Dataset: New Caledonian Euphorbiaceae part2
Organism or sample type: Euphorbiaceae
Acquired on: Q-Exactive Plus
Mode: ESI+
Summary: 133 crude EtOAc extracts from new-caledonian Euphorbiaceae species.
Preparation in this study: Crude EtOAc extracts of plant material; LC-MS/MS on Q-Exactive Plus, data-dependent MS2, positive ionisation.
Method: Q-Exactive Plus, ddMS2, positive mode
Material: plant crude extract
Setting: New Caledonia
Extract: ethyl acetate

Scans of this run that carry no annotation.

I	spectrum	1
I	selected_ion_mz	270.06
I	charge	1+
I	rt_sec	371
x=98.9742 y=5
x=116.9847 y=86
x=131.0002 y=42
x=134.9950 y=8
x=140.9844 y=6
x=143.0001 y=28
x=144.9793 y=8
x=145.0159 y=10
x=146.9949 y=6
x=155.0002 y=9
x=155.0363 y=6
x=157.0160 y=5
x=158.9950 y=89
x=161.0106 y=19
x=162.9907 y=4
x=173.0107 y=37
x=174.9899 y=46
x=177.0055 y=13
x=189.0055 y=16
x=199.0263 y=5
x=229.0365 y=5
x=247.0474 y=100
x=248.0498 y=10
x=265.0578 y=22
END

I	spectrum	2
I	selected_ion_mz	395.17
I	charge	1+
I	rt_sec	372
x=98.0967 y=100
x=182.1538 y=15
x=311.1168 y=51
x=312.1191 y=4
END

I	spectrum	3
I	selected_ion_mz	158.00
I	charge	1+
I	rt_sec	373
x=55.9350 y=4
x=74.9380 y=37
x=76.9334 y=21
x=78.9975 y=12
x=92.9484 y=11
x=94.9438 y=7
x=97.0079 y=18
x=102.0916 y=10
x=106.9921 y=60
x=115.9642 y=100
x=116.9607 y=5
x=117.9596 y=67
x=125.0025 y=61
x=128.9508 y=6
x=133.9745 y=16
x=135.9699 y=11
END

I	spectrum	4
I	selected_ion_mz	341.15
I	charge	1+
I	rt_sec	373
x=72.9376 y=12
x=113.9638 y=19
x=116.9721 y=24
x=118.9674 y=89
x=118.9799 y=23
x=132.9955 y=27
x=141.9590 y=16
x=141.9959 y=26
x=144.9957 y=14
x=147.0111 y=34
x=159.9695 y=12
x=160.9903 y=44
x=172.9905 y=11
x=173.0108 y=11
x=174.9901 y=15
x=175.0062 y=59
x=176.9851 y=100
x=179.0007 y=52
x=187.0064 y=14
x=189.0052 y=11
x=189.0216 y=13
x=191.0006 y=64
x=193.0169 y=11
x=201.0219 y=9
x=205.0165 y=14
x=220.9059 y=10
x=277.1099 y=26
x=295.1206 y=15
END

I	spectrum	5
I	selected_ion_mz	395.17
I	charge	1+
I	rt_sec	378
x=98.0968 y=100
x=99.0999 y=4
x=167.0363 y=5
x=174.9903 y=6
x=182.1540 y=15
x=189.0057 y=15
x=191.0009 y=4
x=201.0420 y=7
x=213.0420 y=4
x=311.1169 y=52
x=312.1212 y=5
END

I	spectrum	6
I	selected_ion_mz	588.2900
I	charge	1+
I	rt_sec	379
x=94.8913 y=4
x=105.8878 y=4
x=123.0444 y=4
x=155.0315 y=48
x=283.0944 y=5
x=284.1001 y=4
x=387.1384 y=4
x=415.1362 y=31
x=416.1399 y=7
x=433.1450 y=5
x=455.2381 y=35
x=456.2415 y=19
x=525.2833 y=5
x=569.2710 y=59
x=570.2742 y=39
x=588.2853 y=100
END

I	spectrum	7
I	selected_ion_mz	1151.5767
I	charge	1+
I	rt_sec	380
x=415.1369 y=5
x=455.2400 y=11
x=569.2726 y=11
x=587.2826 y=100
x=588.2861 y=17
END

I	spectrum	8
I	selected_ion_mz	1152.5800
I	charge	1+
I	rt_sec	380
x=155.0314 y=5
x=415.1361 y=5
x=455.2406 y=12
x=456.2437 y=4
x=569.2731 y=11
x=570.2761 y=5
x=587.2825 y=100
x=588.2859 y=41
x=589.2884 y=6
END

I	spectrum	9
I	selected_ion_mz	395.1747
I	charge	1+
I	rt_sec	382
x=98.0967 y=100
x=182.1537 y=16
x=311.1167 y=50
x=312.1192 y=4
END

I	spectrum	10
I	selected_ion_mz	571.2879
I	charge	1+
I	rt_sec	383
x=65.9727 y=6
x=65.9756 y=16
x=67.9946 y=5
x=341.1348 y=25
x=385.1245 y=100
x=386.1291 y=9
x=411.0432 y=5
x=442.8036 y=6
x=457.0316 y=5
x=549.2694 y=5
x=571.2875 y=50
END

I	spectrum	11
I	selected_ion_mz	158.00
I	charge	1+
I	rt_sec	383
x=55.9351 y=4
x=74.9380 y=35
x=76.9335 y=23
x=78.9975 y=9
x=92.9485 y=11
x=94.9439 y=6
x=97.0079 y=16
x=102.0916 y=11
x=106.9922 y=49
x=115.9642 y=100
x=116.9616 y=4
x=117.9596 y=67
x=125.0025 y=51
x=128.9507 y=6
x=133.9746 y=15
x=135.9700 y=11
END

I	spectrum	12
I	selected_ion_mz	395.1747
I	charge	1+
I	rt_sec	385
x=98.0968 y=100
x=182.1538 y=17
x=311.1169 y=49
x=312.1182 y=5
END

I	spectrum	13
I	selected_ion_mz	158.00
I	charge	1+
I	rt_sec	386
x=74.9381 y=37
x=76.9335 y=23
x=78.9975 y=8
x=92.9485 y=12
x=94.9439 y=7
x=97.0079 y=13
x=102.0916 y=10
x=106.9922 y=41
x=115.9643 y=100
x=116.9617 y=4
x=117.9597 y=72
x=125.0026 y=42
x=128.9509 y=5
x=133.9746 y=17
x=135.9700 y=12
END

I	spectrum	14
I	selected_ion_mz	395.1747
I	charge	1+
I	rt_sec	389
x=98.0967 y=100
x=182.1538 y=15
x=311.1168 y=47
x=312.1194 y=5
END

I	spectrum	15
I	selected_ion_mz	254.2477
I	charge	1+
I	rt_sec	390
x=55.0549 y=32
x=57.0706 y=54
x=67.0547 y=13
x=69.0704 y=87
x=71.0861 y=31
x=72.0813 y=13
x=81.0703 y=40
x=83.0859 y=100
x=85.1016 y=16
x=86.0605 y=14
x=93.0702 y=13
x=95.0858 y=37
x=97.0652 y=22
x=97.1015 y=74
x=100.0760 y=29
x=107.0857 y=22
x=109.1015 y=27
x=111.0807 y=26
x=111.1169 y=24
x=114.0915 y=28
x=121.1012 y=29
x=123.1167 y=17
x=135.1168 y=32
x=149.1323 y=23
x=163.1479 y=15
x=219.2106 y=21
x=237.2208 y=15
x=254.2476 y=22
END

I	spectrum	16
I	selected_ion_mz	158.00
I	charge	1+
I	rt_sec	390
x=55.9351 y=4
x=74.9380 y=38
x=76.9334 y=23
x=78.9975 y=7
x=92.9484 y=11
x=94.9439 y=8
x=97.0078 y=12
x=102.0916 y=11
x=106.9922 y=40
x=115.9642 y=100
x=116.9603 y=4
x=117.9596 y=72
x=125.0025 y=39
x=128.9508 y=4
x=133.9746 y=17
x=135.9700 y=13
END

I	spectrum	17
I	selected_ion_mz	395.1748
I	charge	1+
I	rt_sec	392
x=98.0967 y=100
x=99.0999 y=5
x=182.1538 y=15
x=311.1167 y=51
x=312.1200 y=5
END

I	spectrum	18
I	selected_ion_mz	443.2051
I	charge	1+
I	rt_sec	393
x=142.9386 y=49
x=363.2480 y=9
x=443.2049 y=100
END

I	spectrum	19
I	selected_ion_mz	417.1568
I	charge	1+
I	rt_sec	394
x=98.0968 y=25
x=182.1537 y=12
x=236.0098 y=4
x=336.1685 y=2
x=417.1564 y=100
END

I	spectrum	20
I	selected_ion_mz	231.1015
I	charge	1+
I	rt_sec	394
x=95.0497 y=7
x=105.0702 y=11
x=117.0700 y=7
x=119.0857 y=10
x=123.0443 y=8
x=129.0701 y=15
x=131.0856 y=9
x=133.1013 y=11
x=135.0442 y=8
x=142.0778 y=31
x=143.0858 y=20
x=145.1012 y=9
x=147.0805 y=100
x=148.0836 y=9
x=157.1013 y=58
x=159.0807 y=9
x=161.0961 y=25
x=167.0857 y=11
x=171.0804 y=29
x=173.0598 y=11
x=175.1117 y=21
x=185.0961 y=91
x=186.0998 y=12
x=187.1119 y=9
x=189.0910 y=18
x=203.1066 y=25
x=213.0911 y=34
x=231.1016 y=70
END

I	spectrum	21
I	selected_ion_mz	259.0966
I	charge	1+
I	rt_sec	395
x=69.0342 y=14
x=105.0702 y=13
x=107.0496 y=10
x=121.0651 y=100
x=129.0703 y=12
x=135.0444 y=12
x=142.0779 y=16
x=143.0858 y=14
x=145.1013 y=13
x=157.1014 y=42
x=159.0806 y=12
x=161.0962 y=17
x=167.0856 y=12
x=169.1011 y=13
x=171.0809 y=23
x=175.1117 y=14
x=185.0964 y=82
x=187.0754 y=10
x=187.1119 y=15
x=189.0914 y=11
x=195.0803 y=16
x=199.0757 y=10
x=203.1068 y=19
x=213.0912 y=94
x=214.0952 y=10
x=231.1017 y=42
x=241.0857 y=21
x=259.0963 y=35
END

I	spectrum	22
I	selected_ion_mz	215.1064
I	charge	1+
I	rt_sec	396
x=79.0549 y=8
x=91.0545 y=7
x=95.0495 y=13
x=105.0702 y=21
x=117.0700 y=14
x=129.0702 y=15
x=131.0857 y=25
x=141.0006 y=7
x=141.0698 y=15
x=142.0778 y=9
x=143.0859 y=17
x=144.0936 y=15
x=145.0647 y=16
x=145.1012 y=17
x=154.0777 y=24
x=157.1010 y=9
x=159.0802 y=12
x=159.1170 y=26
x=169.1012 y=37
x=171.0797 y=8
x=172.0883 y=12
x=173.0598 y=13
x=173.0962 y=9
x=182.0723 y=9
x=186.1027 y=12
x=187.1118 y=34
x=197.0961 y=29
x=215.1066 y=100
END

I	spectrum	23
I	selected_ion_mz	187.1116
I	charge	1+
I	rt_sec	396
x=64.8992 y=3
x=79.0549 y=4
x=88.0221 y=6
x=91.0547 y=4
x=105.0701 y=7
x=116.9518 y=4
x=117.0701 y=7
x=118.9677 y=4
x=119.9754 y=6
x=128.0623 y=3
x=129.0702 y=6
x=131.0857 y=13
x=132.0575 y=3
x=141.0698 y=4
x=143.0861 y=6
x=144.0936 y=8
x=145.0648 y=12
x=145.1012 y=17
x=154.0777 y=6
x=157.1013 y=6
x=158.0729 y=4
x=158.1056 y=3
x=159.0806 y=10
x=159.1169 y=26
x=169.1012 y=13
x=171.0800 y=4
x=172.0883 y=8
x=187.1118 y=100
END

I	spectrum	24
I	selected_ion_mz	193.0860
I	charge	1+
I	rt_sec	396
x=59.0498 y=4
x=69.0341 y=6
x=79.0546 y=5
x=91.0544 y=4
x=95.0859 y=4
x=107.0495 y=29
x=109.1015 y=3
x=119.0858 y=20
x=123.0809 y=5
x=125.0598 y=20
x=135.0439 y=11
x=137.0596 y=13
x=137.0960 y=10
x=147.0804 y=12
x=151.0753 y=80
x=152.0784 y=5
x=153.0546 y=51
x=165.0908 y=7
x=175.0752 y=9
x=193.0859 y=100
END

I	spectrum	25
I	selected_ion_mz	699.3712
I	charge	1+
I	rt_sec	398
x=385.1254 y=100
x=386.1285 y=11
x=401.1201 y=26
x=457.1465 y=10
END

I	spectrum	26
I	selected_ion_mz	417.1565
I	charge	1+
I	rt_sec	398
x=57.0705 y=2
x=98.0968 y=23
x=182.1537 y=11
x=236.0101 y=4
x=285.1736 y=3
x=400.1297 y=2
x=417.1562 y=100
END

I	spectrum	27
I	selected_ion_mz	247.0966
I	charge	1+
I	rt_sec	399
x=55.0550 y=13
x=91.0546 y=14
x=95.0497 y=26
x=105.0703 y=17
x=107.0495 y=25
x=109.0652 y=20
x=111.0444 y=16
x=121.0651 y=14
x=123.0444 y=19
x=124.0524 y=14
x=131.0857 y=26
x=137.0597 y=15
x=142.0779 y=15
x=145.1013 y=62
x=155.0855 y=28
x=157.1013 y=14
x=158.0729 y=18
x=159.0806 y=48
x=173.0962 y=100
x=177.0912 y=19
x=183.0805 y=32
x=187.0754 y=16
x=191.1068 y=17
x=201.0911 y=96
x=211.0751 y=13
x=219.1018 y=22
x=229.0862 y=33
x=247.0966 y=51
END

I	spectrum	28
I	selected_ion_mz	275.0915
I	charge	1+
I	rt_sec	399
x=79.0548 y=55
x=81.0705 y=27
x=83.0497 y=35
x=91.0546 y=26
x=95.0496 y=48
x=105.0703 y=32
x=107.0495 y=81
x=109.0652 y=57
x=111.0443 y=50
x=117.0702 y=24
x=121.0650 y=25
x=123.0443 y=37
x=131.0861 y=25
x=135.0442 y=37
x=137.0598 y=42
x=139.0390 y=100
x=142.0780 y=25
x=145.1013 y=88
x=146.1045 y=24
x=155.0856 y=37
x=158.0727 y=29
x=159.0806 y=47
x=161.0598 y=25
x=173.0962 y=83
x=183.0805 y=39
x=201.0910 y=62
x=229.0861 y=38
x=275.0916 y=22
END

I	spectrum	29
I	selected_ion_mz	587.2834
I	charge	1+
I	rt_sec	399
x=63.9075 y=54
x=155.0317 y=12
x=415.1347 y=32
x=455.2384 y=5
x=525.2819 y=12
x=539.2621 y=6
x=541.2772 y=6
x=569.2733 y=100
x=570.2751 y=20
x=587.2822 y=15
END

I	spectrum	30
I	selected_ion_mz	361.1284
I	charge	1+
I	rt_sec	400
x=63.9045 y=42
x=69.0341 y=85
x=95.0132 y=48
x=95.0496 y=33
x=105.0703 y=34
x=109.0650 y=42
x=113.0236 y=100
x=137.0598 y=72
x=143.0854 y=31
x=145.0648 y=27
x=145.1012 y=32
x=149.0962 y=36
x=155.0856 y=30
x=157.1012 y=79
x=159.0805 y=27
x=161.0599 y=37
x=169.1011 y=35
x=173.0963 y=29
x=185.0957 y=51
x=195.1171 y=34
x=201.0914 y=46
x=213.1269 y=28
x=223.1116 y=41
x=241.1223 y=91
x=251.1067 y=43
x=269.1173 y=37
x=315.1224 y=74
x=343.1179 y=61
END

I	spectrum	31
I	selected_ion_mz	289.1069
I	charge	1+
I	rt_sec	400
x=91.0546 y=5
x=95.0496 y=8
x=97.0652 y=8
x=109.0652 y=18
x=119.0495 y=11
x=125.0600 y=7
x=135.0440 y=5
x=137.0597 y=14
x=147.0441 y=100
x=148.0474 y=5
x=155.0852 y=5
x=165.0547 y=75
x=169.0648 y=4
x=169.1011 y=12
x=173.0965 y=7
x=181.1012 y=5
x=183.0805 y=8
x=187.1117 y=8
x=197.0961 y=28
x=199.1119 y=7
x=201.0911 y=9
x=211.0756 y=6
x=215.1069 y=17
x=225.0910 y=21
x=229.0860 y=12
x=243.1016 y=14
x=271.0961 y=5
x=289.1078 y=6
END

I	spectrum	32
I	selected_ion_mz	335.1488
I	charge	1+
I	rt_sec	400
x=63.9887 y=26
x=95.0496 y=24
x=97.0652 y=35
x=107.0858 y=21
x=109.0652 y=28
x=123.0442 y=21
x=125.0599 y=19
x=135.0806 y=41
x=137.0597 y=41
x=147.0807 y=22
x=163.0754 y=100
x=175.0754 y=44
x=181.0860 y=97
x=185.0961 y=19
x=203.0702 y=20
x=211.1116 y=30
x=213.0912 y=20
x=215.1074 y=18
x=215.1429 y=27
x=225.1273 y=47
x=229.1221 y=35
x=239.1066 y=18
x=243.1382 y=43
x=253.1225 y=43
x=257.1173 y=27
x=271.1327 y=35
x=317.1385 y=19
x=335.1489 y=41
END

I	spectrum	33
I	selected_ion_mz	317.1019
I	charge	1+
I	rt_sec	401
x=69.0342 y=12
x=95.0495 y=19
x=97.0652 y=20
x=109.0652 y=12
x=119.0492 y=12
x=121.0650 y=27
x=135.0441 y=10
x=137.0598 y=17
x=147.0441 y=100
x=149.0598 y=25
x=165.0547 y=51
x=169.1015 y=13
x=173.0965 y=13
x=175.0390 y=65
x=181.1006 y=12
x=183.0805 y=14
x=185.0962 y=10
x=193.0499 y=31
x=197.0964 y=27
x=201.0909 y=20
x=209.0960 y=14
x=211.0754 y=11
x=215.1065 y=16
x=225.0911 y=29
x=229.0861 y=13
x=243.1016 y=23
x=253.0860 y=18
x=271.0964 y=13
END

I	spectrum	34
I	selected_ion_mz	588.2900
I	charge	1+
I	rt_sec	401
x=63.8875 y=100
x=80.0113 y=4
x=214.8947 y=5
x=247.1291 y=4
x=385.1244 y=6
x=386.1266 y=11
x=387.1325 y=19
x=388.2105 y=5
x=569.2738 y=10
END

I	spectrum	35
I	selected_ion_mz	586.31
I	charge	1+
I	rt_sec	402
x=341.1367 y=26
x=385.1261 y=100
x=386.1287 y=42
x=586.3082 y=31
END

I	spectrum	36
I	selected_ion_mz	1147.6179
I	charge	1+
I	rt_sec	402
x=341.1362 y=14
x=385.1260 y=55
x=386.1294 y=5
x=585.3038 y=100
x=586.3073 y=17
END

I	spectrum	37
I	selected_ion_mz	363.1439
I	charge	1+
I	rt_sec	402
x=69.0342 y=41
x=95.0496 y=58
x=97.0652 y=51
x=105.0703 y=30
x=107.0860 y=30
x=109.0652 y=37
x=121.0651 y=48
x=123.0445 y=33
x=125.0598 y=33
x=131.0855 y=33
x=135.0806 y=38
x=137.0596 y=71
x=147.0805 y=100
x=149.0963 y=28
x=157.1014 y=46
x=159.0811 y=51
x=163.0756 y=48
x=173.0961 y=33
x=175.0753 y=37
x=177.0915 y=34
x=185.0965 y=51
x=193.0860 y=77
x=203.1067 y=43
x=211.1117 y=33
x=213.0911 y=53
x=225.1266 y=37
x=231.1014 y=58
x=271.1317 y=30
END

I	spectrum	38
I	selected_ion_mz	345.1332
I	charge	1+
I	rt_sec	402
x=63.8831 y=46
x=67.0549 y=39
x=69.0342 y=42
x=95.0497 y=56
x=121.0648 y=50
x=123.0444 y=51
x=131.0858 y=42
x=137.0597 y=45
x=147.0805 y=97
x=157.0648 y=41
x=159.0805 y=60
x=161.0599 y=41
x=173.0599 y=77
x=175.0755 y=100
x=185.0598 y=83
x=185.0958 y=53
x=187.0755 y=40
x=203.0704 y=54
x=207.1170 y=39
x=211.1119 y=57
x=213.0909 y=56
x=225.1273 y=69
x=235.1117 y=57
x=253.1221 y=89
x=263.1068 y=65
x=281.1174 y=68
x=327.1229 y=41
x=345.1340 y=45
END

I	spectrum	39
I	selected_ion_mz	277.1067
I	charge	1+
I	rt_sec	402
x=79.0548 y=42
x=81.0705 y=23
x=95.0495 y=23
x=97.0653 y=68
x=105.0706 y=21
x=107.0496 y=42
x=119.0855 y=22
x=121.0649 y=50
x=123.0443 y=32
x=125.0598 y=42
x=129.0697 y=19
x=135.0441 y=43
x=135.1168 y=23
x=137.0598 y=19
x=142.0776 y=28
x=143.0858 y=26
x=147.0805 y=100
x=153.0549 y=41
x=157.1012 y=64
x=161.0964 y=24
x=171.0804 y=20
x=175.1118 y=39
x=185.0961 y=91
x=189.0911 y=24
x=193.0859 y=56
x=203.1068 y=34
x=213.0912 y=48
x=231.1016 y=35
END

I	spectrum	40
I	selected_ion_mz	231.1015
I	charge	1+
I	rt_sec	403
x=105.0702 y=13
x=119.0858 y=11
x=123.0442 y=10
x=129.0699 y=17
x=131.0858 y=11
x=133.0650 y=8
x=133.1015 y=15
x=142.0778 y=33
x=143.0861 y=19
x=145.1013 y=9
x=147.0805 y=98
x=148.0833 y=8
x=157.1012 y=61
x=159.0806 y=11
x=161.0961 y=39
x=167.0857 y=14
x=170.0724 y=9
x=171.0804 y=31
x=173.0598 y=11
x=173.0967 y=8
x=175.1118 y=27
x=185.0962 y=100
x=186.0998 y=15
x=187.1116 y=7
x=189.0906 y=15
x=203.1066 y=23
x=213.0910 y=41
x=231.1016 y=89
END

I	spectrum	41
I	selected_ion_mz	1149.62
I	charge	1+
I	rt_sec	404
x=341.1360 y=20
x=342.1393 y=10
x=385.1259 y=70
x=386.1292 y=40
x=387.1315 y=8
x=585.3037 y=83
x=586.3071 y=100
x=587.3096 y=31
END

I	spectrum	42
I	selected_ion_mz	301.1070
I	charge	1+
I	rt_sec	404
x=68.9977 y=14
x=69.0341 y=100
x=79.0548 y=12
x=81.0705 y=14
x=95.0497 y=13
x=97.0652 y=26
x=109.0651 y=16
x=121.0650 y=17
x=125.0597 y=12
x=129.0701 y=15
x=131.0857 y=23
x=143.0857 y=31
x=145.1012 y=12
x=149.0599 y=20
x=159.0800 y=13
x=169.1012 y=18
x=171.0801 y=14
x=177.0543 y=17
x=181.1012 y=12
x=185.0961 y=16
x=187.1114 y=11
x=199.1118 y=11
x=209.0968 y=16
x=213.0915 y=13
x=227.1070 y=17
x=237.0904 y=11
x=255.1016 y=24
x=301.1065 y=36
END

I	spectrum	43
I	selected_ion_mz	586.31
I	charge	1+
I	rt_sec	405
x=341.1364 y=22
x=342.1398 y=6
x=385.1260 y=100
x=386.1291 y=34
x=586.3072 y=30
END

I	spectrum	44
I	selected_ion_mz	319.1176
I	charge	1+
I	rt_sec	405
x=69.0706 y=15
x=79.0547 y=21
x=81.0704 y=14
x=95.0496 y=19
x=97.0653 y=36
x=117.0701 y=15
x=121.0649 y=13
x=125.0599 y=27
x=131.0493 y=24
x=133.0648 y=22
x=145.0649 y=26
x=149.0598 y=20
x=159.0440 y=27
x=161.0597 y=16
x=171.0442 y=48
x=173.0598 y=13
x=177.0547 y=100
x=181.1012 y=15
x=189.0547 y=18
x=199.0393 y=16
x=199.1117 y=21
x=209.0961 y=30
x=213.0908 y=15
x=217.0497 y=94
x=227.1068 y=47
x=237.0914 y=25
x=255.1016 y=22
x=273.1119 y=13
END

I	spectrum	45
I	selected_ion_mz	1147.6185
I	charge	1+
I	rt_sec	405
x=341.1357 y=14
x=385.1256 y=54
x=386.1285 y=5
x=585.3030 y=100
x=586.3064 y=15
END

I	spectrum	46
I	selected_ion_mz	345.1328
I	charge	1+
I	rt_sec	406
x=69.0342 y=52
x=95.0497 y=54
x=121.0651 y=38
x=123.0446 y=39
x=147.0804 y=59
x=157.1009 y=35
x=159.0804 y=59
x=171.0797 y=36
x=173.0605 y=43
x=175.0754 y=83
x=185.0604 y=53
x=185.0961 y=69
x=187.0757 y=53
x=189.0916 y=37
x=197.0967 y=52
x=203.0703 y=54
x=207.1172 y=37
x=211.1117 y=53
x=213.0915 y=63
x=225.1277 y=73
x=235.1126 y=57
x=239.1066 y=49
x=253.1227 y=100
x=263.1064 y=38
x=281.1171 y=67
x=299.1279 y=62
x=327.1226 y=49
x=345.1328 y=70
END

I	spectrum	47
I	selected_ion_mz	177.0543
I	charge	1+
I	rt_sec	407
x=93.0702 y=6
x=103.0545 y=42
x=105.0701 y=29
x=121.0648 y=25
x=121.1010 y=6
x=131.0491 y=100
x=131.0853 y=5
x=132.0517 y=7
x=133.0647 y=68
x=134.0680 y=5
x=149.0596 y=65
x=149.0961 y=5
x=159.0439 y=33
x=159.0802 y=5
x=177.0544 y=97
END

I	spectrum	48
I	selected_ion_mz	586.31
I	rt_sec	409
x=57.0705 y=6
x=341.1364 y=11
x=342.1384 y=7
x=385.1256 y=100
x=386.1294 y=32
x=387.1307 y=5
x=403.1339 y=5
x=586.3075 y=23
END

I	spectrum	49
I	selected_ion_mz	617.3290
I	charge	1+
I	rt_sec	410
x=63.8838 y=11
x=63.8873 y=35
x=193.1226 y=16
x=215.1048 y=33
x=242.0910 y=11
x=297.1445 y=5
x=311.1622 y=10
x=323.1251 y=5
x=337.1416 y=4
x=341.1366 y=21
x=355.1516 y=39
x=363.2118 y=11
x=373.1622 y=24
x=399.1426 y=33
x=417.1519 y=100
x=418.1547 y=13
x=617.3261 y=32
END

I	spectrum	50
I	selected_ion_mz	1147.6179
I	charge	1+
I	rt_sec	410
x=341.1357 y=5
x=385.1258 y=70
x=386.1290 y=6
x=585.3035 y=100
x=586.3068 y=16
END

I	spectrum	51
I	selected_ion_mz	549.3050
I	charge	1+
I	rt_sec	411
x=57.0707 y=8
x=59.0499 y=100
x=63.8831 y=22
x=63.8869 y=21
x=71.0861 y=13
x=81.0706 y=5
x=85.1019 y=5
x=95.0858 y=4
x=125.0605 y=4
x=177.0553 y=12
x=209.0958 y=5
x=217.0502 y=8
x=227.1072 y=12
x=255.1025 y=4
END
